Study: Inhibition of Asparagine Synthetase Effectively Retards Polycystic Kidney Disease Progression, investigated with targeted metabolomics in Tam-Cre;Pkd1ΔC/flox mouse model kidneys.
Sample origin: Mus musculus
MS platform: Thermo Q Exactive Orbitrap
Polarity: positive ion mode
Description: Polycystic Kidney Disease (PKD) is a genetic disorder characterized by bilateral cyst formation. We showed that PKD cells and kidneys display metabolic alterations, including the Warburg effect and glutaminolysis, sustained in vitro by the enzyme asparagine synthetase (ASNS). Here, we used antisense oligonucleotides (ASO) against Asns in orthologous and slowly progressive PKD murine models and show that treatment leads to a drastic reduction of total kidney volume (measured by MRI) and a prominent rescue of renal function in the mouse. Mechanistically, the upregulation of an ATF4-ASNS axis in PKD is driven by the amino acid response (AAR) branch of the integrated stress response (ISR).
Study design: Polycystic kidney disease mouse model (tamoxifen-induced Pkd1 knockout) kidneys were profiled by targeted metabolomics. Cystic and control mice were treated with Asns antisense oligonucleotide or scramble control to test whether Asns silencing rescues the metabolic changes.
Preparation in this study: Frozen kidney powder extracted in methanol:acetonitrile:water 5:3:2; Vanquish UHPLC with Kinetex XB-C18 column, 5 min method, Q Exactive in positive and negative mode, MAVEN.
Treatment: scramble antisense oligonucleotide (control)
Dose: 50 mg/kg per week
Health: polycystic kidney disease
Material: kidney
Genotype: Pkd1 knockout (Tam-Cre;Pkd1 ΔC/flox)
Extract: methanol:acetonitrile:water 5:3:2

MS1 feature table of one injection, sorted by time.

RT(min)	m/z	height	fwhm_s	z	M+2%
3.44	100.040	1.8e5	5	-	-
3.45	123.079	1.3e6	5	-	-
3.45	164.118	7.1e4	12	-	-
3.45	100.063	2.8e5	3	-	-
3.45	176.106	2.7e5	5	-	-
3.45	96.056	2.1e5	5	-	-
3.45	175.098	1.9e5	1	-	-
3.45	138.066	1.8e5	5	-	-
3.45	121.064	1.6e5	4	-	-
3.45	520.139	6.7e4	7	-	-
3.46	112.087	6.2e5	2	-	-
3.46	139.123	6.7e4	5	-	-
3.46	104.107	1.1e5	1	-	-
3.46	744.586	7.8e4	3	-	-
3.47	87.092	1.6e6	4	-	-
3.47	128.118	1.3e6	5	-	-
3.48	113.107	3.6e5	1	-	-
3.49	97.076	1.1e6	2	-	-
3.49	680.480	2.5e5	10	1	12
3.49	310.310	2.0e5	2	1	-
3.49	663.454	1.9e5	5	1	13
3.49	708.512	1.7e5	14	1	15
3.49	686.439	1.3e5	9	1	-
3.49	430.381	1.1e5	8	-	-
3.49	700.557	9.9e4	2	-	-
3.49	707.500	7.0e4	9	-	-
3.50	126.103	9.9e5	4	-	-
3.50	175.098	1.3e5	3	-	-
3.50	134.071	9.0e4	5	-	-
3.50	84.045	8.0e4	10	-	-
3.50	86.060	7.3e4	6	-	-
3.50	147.067	7.2e4	2	-	-
3.51	110.522	1.2e5	4	-	-
3.51	144.982	6.8e5	6	-	-
3.51	111.020	4.3e5	15	-	-
3.51	656.531	7.5e4	3	1	-
3.52	706.496	1.3e5	11	-	-
3.53	202.078	8.4e5	11	-	-
3.53	612.505	8.4e4	2	-	-
3.53	98.071	4.3e5	2	-	-
3.53	96.056	2.4e5	2	-	-
3.53	100.063	2.0e5	2	-	-
3.53	138.066	1.8e5	2	-	-
3.53	175.098	1.6e5	4	-	-
3.53	108.056	1.4e5	1	-	-
3.53	149.095	9.9e4	2	-	-
3.53	134.071	8.2e4	2	-	-
3.53	135.067	7.9e4	2	-	-
3.54	123.079	1.5e6	2	1	-
3.54	87.092	1.5e6	4	-	-
3.54	97.076	1.3e6	3	1	-
3.54	128.118	1.2e6	4	-	-
3.54	110.071	1.2e6	5	-	-
3.54	163.098	1.0e6	15	-	-
3.54	126.103	9.0e5	3	-	-
3.54	111.092	8.8e5	9	-	-
3.54	101.071	7.9e5	7	-	-
3.54	95.061	7.2e5	2	-	-
3.54	96.068	4.1e5	2	-	-
3.54	151.098	3.7e5	10	-	-
3.54	82.053	2.7e5	2	-	-
3.54	109.076	2.2e5	3	-	-
3.54	72.081	2.0e5	6	-	-
3.54	108.068	2.0e5	2	-	-
3.54	114.103	1.7e5	5	-	-
3.54	135.079	1.6e5	2	-	-
3.54	72.044	1.3e5	2	-	-
3.54	141.085	1.1e5	2	-	-
3.54	119.082	7.5e4	8	-	-
3.54	685.436	2.7e5	14	-	-
3.55	594.494	9.8e4	2	1	-
3.55	640.195	7.3e4	3	1	-
3.56	797.162	1.5e5	4	1	-
3.56	741.196	1.5e5	5	-	-
3.56	573.434	8.6e4	2	-	-
3.56	742.196	1.2e5	5	1	35
3.56	568.478	9.6e4	3	1	-
3.56	804.246	8.2e4	4	1	-
3.56	804.266	2.1e5	4	1	47
3.56	86.249	1.4e5	5	-	-
3.56	110.522	1.0e5	2	-	-
3.57	782.189	5.5e5	5	1	36
3.57	86.360	7.2e4	4	-	-
3.58	369.352	1.4e6	12	-	-
3.58	802.248	1.7e5	5	1	-
3.58	799.160	7.9e4	5	-	-
3.58	781.188	8.1e5	5	-	-
3.58	110.522	8.8e4	2	-	-
3.58	524.452	7.0e4	3	1	-
3.59	529.408	8.2e4	3	1	-
3.60	485.381	1.1e5	6	1	-
3.60	480.426	8.2e4	6	-	-
3.64	110.071	9.2e5	2	-	-
3.64	111.020	4.8e5	4	-	-
3.64	370.355	4.3e5	12	1	-
3.66	177.113	2.4e5	4	-	-
3.66	181.145	1.2e5	7	-	-
3.66	191.129	6.7e4	3	-	-
3.66	126.103	1.2e6	4	1	-
3.66	149.082	3.6e5	11	-	-
3.66	114.074	2.7e5	2	-	-
3.66	84.064	2.5e5	6	-	-
3.66	169.145	2.0e5	10	-	-
3.66	194.140	1.8e5	7	-	-
3.66	175.098	1.7e5	2	-	-
3.66	358.277	1.7e5	3	1	-
3.66	141.085	1.3e5	2	-	-
3.66	111.075	9.1e4	4	-	-
3.66	164.101	8.9e4	7	-	-
3.66	71.060	8.2e4	2	-	-
3.66	166.134	8.0e4	5	-	-
3.66	204.124	7.9e4	9	-	-
3.66	181.108	7.3e4	3	-	-
3.66	112.095	6.9e4	1	-	-
3.67	578.079	8.2e4	2	-	-
3.68	144.982	6.2e5	8	-	-
3.70	123.079	1.2e6	5	-	-
3.70	70.065	4.3e5	3	-	-
3.70	167.129	3.5e5	7	-	-
3.70	140.118	2.0e5	3	-	-
3.70	208.156	9.2e4	9	-	-
3.70	119.082	7.4e4	7	-	-
3.70	550.045	6.8e4	4	3	-
3.71	128.118	1.5e6	4	1	-
3.71	110.071	1.4e6	7	-	-
3.71	97.076	1.3e6	6	-	-
3.71	111.092	9.8e5	5	-	-
3.71	153.113	8.0e5	7	-	-
3.71	112.087	8.0e5	7	1	-
3.71	122.071	6.4e5	7	1	-
3.71	144.982	5.1e5	2	-	-
3.71	151.098	4.4e5	9	-	-
3.71	136.087	3.9e5	6	-	-
3.71	138.103	3.6e5	5	1	-
3.71	131.082	3.2e5	7	-	-
3.71	155.129	3.0e5	3	-	-
3.71	152.118	2.1e5	5	-	-
3.71	101.108	2.0e5	7	-	-
3.71	192.124	1.9e5	10	-	-
3.71	125.107	1.8e5	3	-	-
3.71	179.129	1.6e5	18	-	-
3.71	150.103	1.5e5	7	-	-
3.71	114.103	1.5e5	5	-	-
3.71	178.109	1.4e5	9	-	-
3.71	180.124	1.4e5	7	-	-
3.71	154.134	1.3e5	3	-	-
3.71	154.097	1.2e5	5	-	-
3.71	137.082	1.1e5	10	-	-
3.71	142.134	1.0e5	5	-	-
3.71	176.093	9.7e4	13	-	-
3.71	139.098	8.7e4	6	-	-
3.71	126.066	6.7e4	3	-	-
3.71	161.082	3.8e5	7	1	-
3.71	202.109	2.5e5	5	1	-
3.71	175.098	2.0e5	2	-	-
3.71	200.093	1.6e5	5	-	-
3.71	103.087	1.6e5	2	-	-
3.71	120.056	1.5e5	5	-	-
3.71	188.093	1.2e5	8	-	-
3.71	165.077	1.0e5	2	-	-
3.71	84.056	9.0e4	3	-	-
3.71	156.077	7.6e4	2	-	-
3.71	548.394	7.3e4	3	3	-
3.71	149.023	7.2e4	3	-	-
3.72	391.284	1.2e6	3	1	3
3.72	413.266	8.5e5	3	1	4
3.72	125.090	3.6e5	3	-	-
3.72	100.063	3.2e5	1	-	-
3.72	82.053	2.5e5	3	-	-
3.72	96.056	2.3e5	3	-	-
3.72	100.040	1.9e5	3	-	-
3.72	135.079	1.9e5	2	-	-
3.72	121.064	1.8e5	3	-	-
3.72	148.087	1.5e5	7	-	-
3.72	72.044	1.4e5	3	-	-
3.72	152.082	1.2e5	2	-	-
3.72	68.049	1.2e5	3	-	-
3.72	162.090	1.0e5	5	-	-
3.72	102.055	9.5e4	5	-	-
3.72	535.370	8.7e4	3	3	-
3.72	179.093	5.7e5	4	-	-
3.72	94.053	6.8e4	4	-	-
3.73	803.543	1.2e5	2	-	-
3.73	104.107	1.1e5	2	-	-
3.74	429.240	9.6e4	4	-	-
3.74	166.097	4.6e5	4	-	-
3.74	167.093	2.9e5	8	-	-
3.74	175.098	1.7e5	2	-	-
3.74	115.087	1.4e5	2	-	-
3.74	371.316	1.2e5	4	-	-
3.74	196.156	1.2e5	7	-	-
3.74	117.066	1.1e5	1	-	-
3.74	123.055	9.6e4	5	-	-
3.74	216.124	8.1e4	1	-	-
3.74	159.067	7.7e4	5	-	-
3.74	101.071	1.1e6	3	1	-
3.74	101.035	6.0e5	2	-	-
3.74	107.061	4.1e5	1	-	-
3.74	96.068	3.9e5	1	-	-
3.74	149.082	3.9e5	4	-	-
